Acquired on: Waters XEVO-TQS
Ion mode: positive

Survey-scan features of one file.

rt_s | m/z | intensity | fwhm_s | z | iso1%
310 | 142.615 | 2.3e6 | 32 | - | -
310 | 138.135 | 2.3e6 | 14 | - | -
310 | 161.945 | 2.3e6 | 8 | - | -
311 | 189.723 | 2.5e6 | 9 | - | -
311 | 88.851 | 1.9e6 | 6 | - | -
312 | 256.417 | 3.2e6 | 10 | - | -
312 | 127.894 | 2.7e6 | 25 | - | -
312 | 128.022 | 2.4e6 | 14 | - | -
312 | 133.015 | 2.4e6 | 33 | - | -
312 | 194.844 | 2.3e6 | 11 | - | -
313 | 120.662 | 3.2e6 | 31 | - | -
313 | 203.100 | 2.7e6 | 24 | - | -
313 | 216.477 | 2.6e6 | 9 | - | -
313 | 121.814 | 2.4e6 | 7 | - | -
314 | 142.807 | 2.8e6 | 31 | - | -
314 | 139.223 | 2.8e6 | 8 | - | -
314 | 121.686 | 2.4e6 | 12 | - | -
314 | 256.929 | 2.4e6 | 19 | - | -
314 | 110.933 | 2.2e6 | 6 | - | -
315 | 256.993 | 2.9e6 | 21 | - | -
315 | 176.346 | 2.7e6 | 18 | - | -
315 | 691.715 | 2.7e6 | 6 | - | -
315 | 133.207 | 2.7e6 | 9 | - | -
315 | 692.163 | 2.6e6 | 5 | - | -
315 | 134.807 | 2.2e6 | 13 | - | -
315 | 256.481 | 2.0e6 | 23 | - | -
316 | 692.099 | 3.7e6 | 5 | - | -
316 | 256.545 | 2.9e6 | 19 | - | -
316 | 138.007 | 2.8e6 | 37 | - | -
316 | 326.630 | 2.6e6 | 4 | - | -
316 | 217.245 | 1.8e6 | 9 | - | -
317 | 653.056 | 3.7e6 | 4 | - | -
317 | 139.159 | 3.7e6 | 54 | - | -
317 | 137.687 | 3.6e6 | 15 | - | -
317 | 578.810 | 3.6e6 | 5 | - | -
317 | 142.999 | 3.2e6 | 29 | - | -
317 | 163.417 | 3.1e6 | 25 | - | -
317 | 579.002 | 2.9e6 | 4 | - | -
317 | 142.935 | 2.5e6 | 22 | - | -
317 | 288.995 | 2.4e6 | 12 | - | -
317 | 174.298 | 2.4e6 | 14 | - | -
317 | 579.258 | 2.3e6 | 4 | - | -
317 | 124.758 | 2.3e6 | 20 | - | -
317 | 137.559 | 2.1e6 | 16 | - | -
317 | 228.894 | 1.9e6 | 7 | - | -
318 | 578.874 | 3.6e6 | 4 | - | -
318 | 130.070 | 3.4e6 | 10 | - | -
318 | 147.352 | 2.9e6 | 11 | - | -
318 | 176.090 | 2.9e6 | 12 | - | -
318 | 579.130 | 2.4e6 | 4 | - | -
318 | 256.673 | 2.3e6 | 8 | - | -
318 | 142.871 | 2.2e6 | 11 | - | -
319 | 652.992 | 3.6e6 | 4 | - | -
319 | 121.238 | 1.9e6 | 7 | - | -
320 | 174.234 | 3.6e6 | 42 | - | -
320 | 195.228 | 2.2e6 | 6 | - | -
320 | 138.135 | 2.1e6 | 8 | - | -
321 | 134.999 | 3.0e6 | 11 | - | -
321 | 180.378 | 2.6e6 | 6 | - | -
321 | 116.885 | 2.4e6 | 9 | - | -
321 | 179.162 | 2.2e6 | 8 | - | -
322 | 194.588 | 2.6e6 | 15 | - | -
322 | 147.416 | 2.3e6 | 16 | - | -
322 | 127.702 | 2.3e6 | 20 | - | -
322 | 129.878 | 2.3e6 | 10 | - | -
322 | 176.218 | 2.0e6 | 7 | - | -
322 | 195.100 | 1.8e6 | 4 | - | -
323 | 175.578 | 2.8e6 | 21 | - | -
323 | 194.652 | 2.6e6 | 14 | - | -
323 | 206.877 | 2.5e6 | 6 | - | -
323 | 162.137 | 2.1e6 | 8 | - | -
323 | 147.928 | 2.1e6 | 13 | - | -
324 | 129.942 | 3.1e6 | 35 | - | -
324 | 189.403 | 2.9e6 | 18 | - | -
324 | 191.707 | 2.9e6 | 26 | - | -
324 | 75.346 | 2.8e6 | 44 | - | -
324 | 206.621 | 2.6e6 | 10 | - | -
324 | 203.036 | 2.3e6 | 11 | - | -
324 | 192.219 | 2.3e6 | 14 | - | -
324 | 195.164 | 2.0e6 | 10 | - | -
325 | 127.958 | 3.4e6 | 21 | - | -
325 | 191.579 | 2.7e6 | 39 | - | -
325 | 128.150 | 2.7e6 | 14 | - | -
325 | 121.814 | 2.6e6 | 9 | - | -
325 | 256.609 | 2.4e6 | 10 | - | -
325 | 124.822 | 2.1e6 | 20 | - | -
325 | 89.107 | 2.1e6 | 8 | - | -
326 | 191.515 | 2.7e6 | 22 | - | -
326 | 88.979 | 2.5e6 | 22 | - | -
327 | 217.181 | 3.5e6 | 65 | - | -
327 | 190.043 | 3.0e6 | 57 | - | -
327 | 216.605 | 3.0e6 | 18 | - | -
327 | 150.296 | 3.0e6 | 63 | - | -
327 | 116.629 | 2.7e6 | 14 | - | -
327 | 89.043 | 2.7e6 | 16 | - | -
327 | 110.869 | 2.1e6 | 5 | - | -
327 | 125.142 | 1.9e6 | 8 | - | -
328 | 191.899 | 3.3e6 | 68 | - | -
328 | 130.006 | 3.0e6 | 51 | - | -
328 | 142.743 | 2.8e6 | 8 | - | -
